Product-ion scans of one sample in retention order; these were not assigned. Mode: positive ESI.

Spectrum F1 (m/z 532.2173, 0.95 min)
198.0704, int 7
231.0659, int 7
265.0873, int 6
275.0916, int 20
297.1118, int 7
319.0843, int 9
325.1064, int 6
327.0879, int 8
455.9223, int 6
467.3406, int 8
473.1435, int 100
532.2156, int 18

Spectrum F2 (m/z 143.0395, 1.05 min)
70.0128, int 8
78.9973, int 7
79.0180, int 41
84.9598, int 11
88.0232, int 19
97.0076, int 33
102.0128, int 7
118.9671, int 5
120.0235, int 100

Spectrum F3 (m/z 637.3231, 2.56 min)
111.8397, int 4
211.1221, int 10
270.1364, int 6
271.1436, int 12
285.1586, int 12
343.1648, int 51
344.1727, int 100
469.2545, int 7
637.3217, int 59

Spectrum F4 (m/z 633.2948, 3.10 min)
118.0206, int 6
174.0063, int 6
199.0307, int 5
224.0594, int 26
236.0589, int 9
242.0693, int 6
254.0693, int 23
257.0072, int 5
341.1176, int 14
359.1293, int 10
383.1276, int 100
401.1374, int 66
508.2138, int 54
633.2953, int 84

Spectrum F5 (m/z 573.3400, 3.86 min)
148.0732, int 36
202.0834, int 16
250.2687, int 3
269.1620, int 6
271.1788, int 6
279.1851, int 4
281.1598, int 5
315.1682, int 3
323.1730, int 59
327.1673, int 4
404.2690, int 7
407.4852, int 3
448.2567, int 68
573.3407, int 100

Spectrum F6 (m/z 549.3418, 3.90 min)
227.1535, int 6
241.1687, int 7
271.1434, int 5
285.1589, int 5
299.1750, int 48
300.1829, int 100
300.2165, int 6
424.2592, int 6
425.2669, int 7
549.3398, int 56

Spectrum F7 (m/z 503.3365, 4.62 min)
241.1704, int 5
255.1853, int 100
256.1931, int 11
378.2542, int 4
379.2592, int 7
503.3357, int 24

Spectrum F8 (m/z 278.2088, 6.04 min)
86.0600, int 5
183.9124, int 11
201.9217, int 5
213.9221, int 20
278.2092, int 100

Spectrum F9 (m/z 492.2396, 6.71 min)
136.9309, int 20
154.9413, int 48
162.8991, int 7
172.9523, int 84
190.9630, int 25
197.9839, int 10
210.9685, int 30
228.9782, int 30
393.1718, int 10
431.1862, int 19
449.1973, int 100
451.2054, int 12
467.2083, int 10
492.2427, int 27

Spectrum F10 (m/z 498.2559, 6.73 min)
86.0965, int 25
87.0997, int 6
124.9998, int 16
184.0733, int 100
185.0769, int 33
186.0778, int 11
437.2040, int 8

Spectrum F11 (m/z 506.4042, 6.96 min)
73.0287, int 5
104.1070, int 100
132.1019, int 14
506.4049, int 63

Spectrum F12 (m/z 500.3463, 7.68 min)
90.9713, int 9
337.2720, int 100
404.1761, int 10

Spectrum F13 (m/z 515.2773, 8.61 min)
185.0103, int 9
203.0209, int 31
283.0989, int 9
337.1468, int 15
339.1613, int 14
341.1779, int 9
357.1722, int 23
359.1887, int 20
413.1992, int 35
415.2129, int 87
433.2226, int 78
451.2331, int 64
469.2461, int 100
474.2515, int 25

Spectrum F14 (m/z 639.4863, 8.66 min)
321.2096, int 40
339.2204, int 100
357.2309, int 45
375.2421, int 5
639.4866, int 21

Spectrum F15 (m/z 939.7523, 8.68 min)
321.2100, int 36
339.2204, int 100
357.2310, int 50
375.2422, int 6
639.4862, int 57

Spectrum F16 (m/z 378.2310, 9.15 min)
337.2048, int 47
355.2154, int 100
373.2267, int 14
378.2309, int 6

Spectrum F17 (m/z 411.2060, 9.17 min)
71.9295, int 12
72.9373, int 20
90.9475, int 26
128.9633, int 12
151.9763, int 7
273.0780, int 17
285.0776, int 15
295.0985, int 21
309.1147, int 11
313.1092, int 9
343.2226, int 19
350.1538, int 46
370.1796, int 100
388.1900, int 54

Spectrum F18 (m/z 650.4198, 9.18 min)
72.9373, int 19
90.9475, int 21
273.0782, int 43
285.0777, int 19
295.0988, int 25
332.1429, int 32
334.1582, int 58
350.1540, int 64
352.1708, int 39
353.1778, int 38
370.1885, int 29
371.1877, int 100
494.2675, int 15
650.4232, int 42

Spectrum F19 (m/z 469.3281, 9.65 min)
213.0883, int 47
215.9150, int 4
396.2967, int 3
469.3284, int 100

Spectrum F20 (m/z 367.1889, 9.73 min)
116.9718, int 64
116.9842, int 39
131.0001, int 36
143.0002, int 26
145.0155, int 26
157.0162, int 19
158.9950, int 27
173.0104, int 39
174.9898, int 100
177.0053, int 40
189.0054, int 78
303.1460, int 92
321.1567, int 87
339.1666, int 23

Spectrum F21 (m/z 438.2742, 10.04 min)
86.1050, int 3
112.0328, int 3
112.9995, int 3
275.1981, int 56
438.2730, int 100

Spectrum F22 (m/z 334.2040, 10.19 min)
293.1791, int 24
311.1890, int 100
329.1992, int 10

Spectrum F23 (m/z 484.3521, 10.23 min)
186.0646, int 1
321.2763, int 24
484.3520, int 100

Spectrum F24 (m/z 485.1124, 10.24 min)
321.2763, int 38
322.2802, int 12
485.1131, int 100

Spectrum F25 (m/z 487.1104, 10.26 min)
184.5064, int 7
191.4500, int 7
398.5419, int 9
487.1096, int 100

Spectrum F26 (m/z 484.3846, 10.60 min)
106.0560, int 11
133.9089, int 9
321.2762, int 100

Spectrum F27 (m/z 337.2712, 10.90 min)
130.9997, int 10
140.9845, int 6
143.0001, int 8
174.9897, int 18
185.0108, int 11
189.0056, int 36
199.0253, int 7
203.0209, int 13
213.0415, int 5
218.8677, int 6
267.0890, int 18
269.1043, int 13
335.1504, int 7
337.2709, int 100

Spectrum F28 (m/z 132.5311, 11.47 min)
73.0286, int 6
88.0042, int 17
89.0019, int 100
97.0095, int 7
98.0072, int 45
115.9639, int 6
117.9593, int 26
118.9674, int 6

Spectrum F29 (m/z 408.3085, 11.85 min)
81.0186, int 100
94.0263, int 44
122.0575, int 9
136.0731, int 11
150.0889, int 14
164.1043, int 13
178.1199, int 17
192.1355, int 9
206.1511, int 14
221.1754, int 17
236.1628, int 14
248.1621, int 9
250.1773, int 88
266.1721, int 26

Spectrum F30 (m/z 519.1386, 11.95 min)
73.0470, int 23
91.0573, int 51
149.0444, int 27
167.0551, int 56
223.0629, int 7
225.0424, int 11
239.0948, int 11
266.9995, int 11
281.0523, int 11
283.0299, int 16
299.0614, int 100
344.9767, int 27
359.0280, int 7
415.0384, int 14

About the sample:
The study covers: Homo sapiens, Solanum lycopersicum
Instrument: Q Exactive
Extract: 70/30 methanol/water, SPE
Method: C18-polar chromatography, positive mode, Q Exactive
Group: mixture percent fecal 1_fecal 2_tomato_serum: 0_50_0_50
Material: mixture of extracts
Title: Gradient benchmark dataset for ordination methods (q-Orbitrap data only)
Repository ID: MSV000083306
